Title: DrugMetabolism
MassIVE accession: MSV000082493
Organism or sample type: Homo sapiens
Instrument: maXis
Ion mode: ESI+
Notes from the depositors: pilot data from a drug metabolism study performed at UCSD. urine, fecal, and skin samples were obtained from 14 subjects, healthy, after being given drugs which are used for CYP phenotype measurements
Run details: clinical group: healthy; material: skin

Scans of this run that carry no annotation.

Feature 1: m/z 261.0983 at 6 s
strong (>30%): 166.0849 184.9175 214.0439 250.0604

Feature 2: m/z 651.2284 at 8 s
strong (>30%): 337.1039
medium (5-30%): 273.9881 338.1112 340.1089 399.0746
weak (<5%): 236.9635 300.8516 337.1522 339.1050 500.0330 506.8753 539.1017 604.9131

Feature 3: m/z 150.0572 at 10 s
strong (>30%): 105.0282
medium (5-30%): 98.9983 106.0372 128.0085 132.0001

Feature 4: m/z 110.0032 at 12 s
strong (>30%): 82.0071 86.9857 100.0188 104.9985 110.0034
medium (5-30%): 83.0089 87.9834 96.0749 96.9826 98.0089 101.0178 105.9971 107.0209
weak (<5%): 83.0528 101.9963

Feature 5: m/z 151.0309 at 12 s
strong (>30%): 110.0036 128.0150 146.0263
medium (5-30%): 129.0167
weak (<5%): 82.0068 86.9854 100.0184 147.0281

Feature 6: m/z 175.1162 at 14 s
strong (>30%): 175.1161
medium (5-30%): 116.0662 158.0901 159.0735
weak (<5%): 113.0656 114.0503 115.0836 128.1040 130.0915 133.0913 156.0325 157.1056 160.0751

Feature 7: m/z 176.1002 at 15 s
strong (>30%): 159.0734 176.1002
medium (5-30%): 113.0663 115.0814
weak (<5%): 112.0226 112.0717 114.0497 116.0671 130.0927 158.0850 160.0756

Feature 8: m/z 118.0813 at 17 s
strong (>30%): 118.0829
weak (<5%): 93.0145 100.9857

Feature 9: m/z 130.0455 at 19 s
strong (>30%): 84.0379 130.0457
medium (5-30%): 112.0825
weak (<5%): 84.0778 84.9520 85.0277 85.0415 99.0162 102.0469 110.9615 113.0888 118.9986 127.0103

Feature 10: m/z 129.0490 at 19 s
strong (>30%): 84.0379 129.0490
medium (5-30%): 102.0509 112.0861
weak (<5%): 84.0726 101.0126 106.0695 111.0227

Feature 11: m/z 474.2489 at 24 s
strong (>30%): 132.0969 163.0704
medium (5-30%): 105.0277 132.0608 133.1023 161.1414 205.0637 210.0879 222.0629 248.0773 260.1085 268.1078 282.9930 285.0915 289.0550 294.1433 323.0086 325.1494 337.0521 337.1068 338.1069 343.0989 366.0413 370.9883 457.0200 460.1512 471.2065 471.9989

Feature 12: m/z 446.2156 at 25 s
strong (>30%): 132.0979
medium (5-30%): 86.0908 133.0942 149.0495 200.9824 232.9737 233.0737 340.9821 354.0778 393.8961 439.0787
weak (<5%): 134.0005 136.9255 152.0524 228.0860 245.0648 247.0680 261.0729 272.1158 326.9595 334.9945 349.0221 355.0937 356.1433 365.0494 394.9568 411.1154 414.0923

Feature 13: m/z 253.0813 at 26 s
strong (>30%): 253.0800
medium (5-30%): 136.0571 139.0440 156.9719 174.9956 181.0641 187.0113 192.1030 196.0403 203.9982 208.0993 214.1504 216.0827 233.9100 234.1253 234.9877 248.9469
weak (<5%): 234.9293

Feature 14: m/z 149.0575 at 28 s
strong (>30%): 149.0573
medium (5-30%): 97.9862 102.0491 105.0296
weak (<5%): 130.0427

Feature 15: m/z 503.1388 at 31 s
strong (>30%): 503.1348
medium (5-30%): 95.0440 127.0384 149.0555 184.1098 246.0168 249.0101 253.0693 273.0386 277.7466 292.0302 302.9977 314.8420 336.3802 337.1062 340.0797 341.0772 341.1061 342.0921 357.2683 361.0623 368.9872 385.0690 388.1577 403.0592 405.4873 413.1525 445.2288

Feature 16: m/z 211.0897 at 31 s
strong (>30%): 149.0569
medium (5-30%): 105.0294 111.9804 126.0494 131.0853 152.1138 166.0597 168.0113 170.0802 186.9709 192.1340 195.1225

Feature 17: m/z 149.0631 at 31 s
strong (>30%): 105.0304
medium (5-30%): 105.0047 131.0867 131.9923 137.0416

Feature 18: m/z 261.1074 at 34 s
strong (>30%): 261.1100
medium (5-30%): 120.0783 127.0712 131.0291 185.0467 189.0087 189.0543 225.0413 234.1283 238.0746 241.0024
weak (<5%): 85.0246 157.0768 177.0371 191.0347 197.0123 203.0970 218.9921 224.1350 231.0585

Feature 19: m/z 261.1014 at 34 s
strong (>30%): 115.0456 115.0784 123.0366 134.0419 136.9159 161.9744 195.9545 203.0530 210.1215 214.9694 217.0696 219.0044 225.0074 233.0240 237.2757 251.0562 259.0440

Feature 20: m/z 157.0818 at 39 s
strong (>30%): 157.0817
medium (5-30%): 101.0558 106.9863 110.0642 124.9959 128.0141 133.9801 139.0181 139.0505 146.9599 147.0464 155.0483

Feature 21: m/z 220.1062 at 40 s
strong (>30%): 176.1154
medium (5-30%): 94.0578 177.1266 220.1083
weak (<5%): 88.0315 95.0536 132.0994 154.9379 167.0194 173.1257 185.0709 186.0042 190.9527 191.0552 194.0898 195.9755 206.9119 214.9394

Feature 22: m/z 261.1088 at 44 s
strong (>30%): 261.1097
medium (5-30%): 143.0349 144.1009 195.0785 197.0804 205.0404 211.0328 219.0414 242.0944 259.0010
weak (<5%): 139.0685 151.1065 154.0926 174.1224 232.0502 233.0093 237.0139

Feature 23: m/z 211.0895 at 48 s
strong (>30%): 149.0562
medium (5-30%): 105.0284 133.0341 150.0586 167.0698 211.0917
weak (<5%): 149.0074 149.1419 152.0622 162.0090 175.0231 180.0744 182.9420 200.0099 201.9386

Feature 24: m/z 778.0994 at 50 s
strong (>30%): 157.0791
medium (5-30%): 230.0978 233.0780 332.0939 343.1438 364.8093 415.8373 416.8066 417.0151 466.9747 487.8573 542.1020 563.8873 612.4529 621.0754 623.3589 635.0262 638.9257 644.0126 645.9155 659.9131 672.5074 701.7986 720.0509 776.2989
weak (<5%): 611.9839

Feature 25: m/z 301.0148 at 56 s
strong (>30%): 221.0588
medium (5-30%): 185.0811 186.0882 222.0641 223.0563 224.0579 301.0188
weak (<5%): 85.0603 127.0411 149.0656 163.0653 166.0454 187.0905 193.0622 202.1046 203.9099 204.0295 212.0966 215.0148 218.0718 233.0773 237.0366 240.0755 249.9829 258.9452 279.0100 283.2014 294.9013

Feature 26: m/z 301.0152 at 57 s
strong (>30%): 221.0576
medium (5-30%): 181.0513 185.0773 186.0884 222.0639 223.0551 301.0149
weak (<5%): 108.0411 148.1151 151.0371 157.0462 157.0687 163.0705 180.0066 182.0494 184.1163 187.0964 190.9992 195.0427 202.0935 204.0211 205.0347 219.0355 256.0616 266.0984 269.0906 269.9215 276.0863

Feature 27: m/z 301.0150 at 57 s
strong (>30%): 221.0579
medium (5-30%): 157.0813 186.0878 204.0297 205.0374 222.0600 223.0537 301.0173
weak (<5%): 124.0725 149.0069 149.0487 157.0575 168.0254 169.0585 185.0762 189.0635 222.0258 222.8287 224.0507 227.0294 237.0651 243.0649 249.0933 255.0498 271.0916 291.0256 299.1443

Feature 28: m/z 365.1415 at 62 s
strong (>30%): 365.1364
medium (5-30%): 157.0833 233.0765
weak (<5%): 125.0943 134.0887 186.0824 191.0622 197.1201 209.0726 219.0557 225.0479 230.0611 232.0731 236.0788 237.0531 243.0993 253.1262 289.0305 292.9964 303.0654 304.0142 308.0732 308.8816 321.0768 322.0752 323.8691 342.9999 363.1663

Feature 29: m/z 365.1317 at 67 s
strong (>30%): 169.0645 185.0586 224.8958 233.0728 246.1067 246.9755 266.9381 292.0361 306.0327 345.1830 363.2579
medium (5-30%): 157.0675 193.0602 278.9943 304.0870

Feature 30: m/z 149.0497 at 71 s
strong (>30%): 105.0293 125.0291 135.0519
medium (5-30%): 84.9535 87.0326 98.9985 122.0159 132.0058 143.9754

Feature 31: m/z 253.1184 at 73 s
strong (>30%): 235.1076 236.1094 253.1168
medium (5-30%): 106.0240 121.0363 140.0415 193.0390 193.1247 195.0666 213.0130 222.1403 226.9866 235.0602
weak (<5%): 103.0190 139.0473 155.0733 159.0552 166.0829 175.1199 193.0854 211.1181 212.9529 231.0107 237.1197 251.1320

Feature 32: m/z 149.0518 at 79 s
strong (>30%): 98.9944 105.0277
medium (5-30%): 79.0484

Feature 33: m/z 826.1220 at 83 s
strong (>30%): 622.0300
medium (5-30%): 117.0548 188.0730 189.0707 205.0979 206.0925 249.0587 337.1082 478.0037 521.9400 581.7404 620.7446 621.7490 622.1248 622.8716 623.0242 639.5227 644.0170 651.4808 670.4018 679.2255 689.9882 693.4211 716.9717 724.7412 727.1400 742.3224 754.6055

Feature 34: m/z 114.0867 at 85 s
strong (>30%): 114.0876
medium (5-30%): 90.9404 96.0734 97.0589

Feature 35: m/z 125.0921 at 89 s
strong (>30%): 84.9531 107.0820 125.0904
medium (5-30%): 81.0659 83.0430 98.1018 102.9641

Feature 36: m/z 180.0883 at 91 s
strong (>30%): 171.0818 180.0882
medium (5-30%): 130.0999 137.9808 153.0654 157.9671 159.0285 161.0576 162.0886 171.0329 172.0855
weak (<5%): 143.1003 167.0183

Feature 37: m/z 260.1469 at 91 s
strong (>30%): 144.0587 180.0875 244.1197
medium (5-30%): 86.0874 125.0940 127.0936 129.0002 130.0362 132.0972 132.9453 134.9717 142.9692 143.1049 156.9711 170.9745 171.0841 171.8212 181.0922 198.1134 214.0616 214.9362 217.0749 223.0938 241.0342 243.0275

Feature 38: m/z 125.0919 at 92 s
strong (>30%): 125.0912
medium (5-30%): 83.0421 84.9537 107.0788 113.0312 115.0364
weak (<5%): 81.0626

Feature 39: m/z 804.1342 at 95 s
strong (>30%): 183.0968
medium (5-30%): 158.9105 184.0998 471.8784 644.0156
weak (<5%): 183.0452 328.8716 365.1085 375.0560 396.9593 449.9378 455.9886 460.0579 475.7821 492.8621 506.9659 536.2462 556.8739 580.5108 599.0184 602.0142 606.6829 622.0032 625.0491 645.0082 647.0837 648.2783 705.9034

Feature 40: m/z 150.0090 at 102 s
strong (>30%): 105.0291
medium (5-30%): 100.0215 106.0324 131.9322 132.0033 132.9877

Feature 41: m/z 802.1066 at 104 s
strong (>30%): 181.0816 183.0976
medium (5-30%): 182.0845 223.0650 255.1228 312.0175 337.1099 396.8914 415.1589 433.0592 478.8343 493.3281 512.0754 529.0747 541.0323 586.7811 628.0645 639.9341 644.0284 703.2256 715.7604 718.7323 719.7153
weak (<5%): 706.9664 741.7435 759.9226

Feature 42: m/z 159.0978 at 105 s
strong (>30%): 141.0872
medium (5-30%): 97.0592 99.0748 106.9879 124.9965 139.0275
weak (<5%): 90.9431 112.9633 114.9309 117.9703 123.0796 128.9470 130.1195 130.9969 136.9427 141.0501 142.0863 153.9529

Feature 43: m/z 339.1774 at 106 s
strong (>30%): 337.1048
medium (5-30%): 181.0785
weak (<5%): 182.0827 183.0812

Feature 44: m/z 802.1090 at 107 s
strong (>30%): 181.0836
medium (5-30%): 182.0881 183.0977 615.4461 644.0355 659.4047
weak (<5%): 157.0813 336.9208 338.1068 412.9596 413.1512 477.1024 480.7989 492.9200 512.7056 555.9882 559.9088 561.0160 568.4789 571.5406 645.0024 648.2052 655.9927 681.5562 685.9152 744.9163 759.7754 782.7794

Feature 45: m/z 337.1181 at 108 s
strong (>30%): 181.0826
medium (5-30%): 182.0845 215.0262 229.0958 239.0940 254.9508 266.9519 272.2308 273.0394 285.9991 287.0559 302.2943 306.1247 315.0490 321.1616 335.2143
weak (<5%): 236.0101 274.7381 325.3870 334.2878

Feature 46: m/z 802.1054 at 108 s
strong (>30%): 181.0821 644.0080
medium (5-30%): 181.1720 182.0802 183.0988 338.9382 343.1334 422.9913 505.1672 529.0410 543.1134 555.3682 662.0799 679.8187 707.9382 767.1024 792.5726

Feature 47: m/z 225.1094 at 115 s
strong (>30%): 225.1086
medium (5-30%): 87.0394 165.0432 172.9431 182.1245 184.9677 202.9744 207.0948 221.0606

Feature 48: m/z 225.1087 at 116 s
strong (>30%): 225.1091
medium (5-30%): 99.0746 123.0758 130.9995 139.0360 139.0731 151.0300 175.0468 184.9733 189.0499 194.0479 194.0941 197.0127
weak (<5%): 184.9410

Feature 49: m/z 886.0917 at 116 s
strong (>30%): 265.0667
medium (5-30%): 261.1073 265.1347 266.0625 337.0935 400.0071 462.9117 470.6660 475.9633 491.4137 543.8771 566.7090 601.5058 643.9934 691.1323 699.7166 741.8763 769.2083 849.3458 884.3837
weak (<5%): 267.1307 268.2253 520.6829 551.8139 616.8713 636.8922 720.8649 726.9037

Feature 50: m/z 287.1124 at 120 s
strong (>30%): 287.1127
medium (5-30%): 139.0380 158.9293 171.0404 178.9617 193.0976 215.9212 216.0708 226.0822 232.9827 241.0732 247.1181 266.0539 268.1013 269.1354 270.0871 270.1223 281.9133 285.1593
weak (<5%): 125.0935 168.1024 184.0654 226.1398 228.0406 237.0237 244.1090 267.0435 269.0998

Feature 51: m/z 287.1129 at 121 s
strong (>30%): 287.1111
medium (5-30%): 129.0474 138.0936 173.0899 189.0473 199.0970 217.0642 218.9853 226.0990 233.1066 241.0594 245.0023 256.9176 268.0828 274.0785 275.0367 285.1692
weak (<5%): 149.0983 195.0978 285.1274
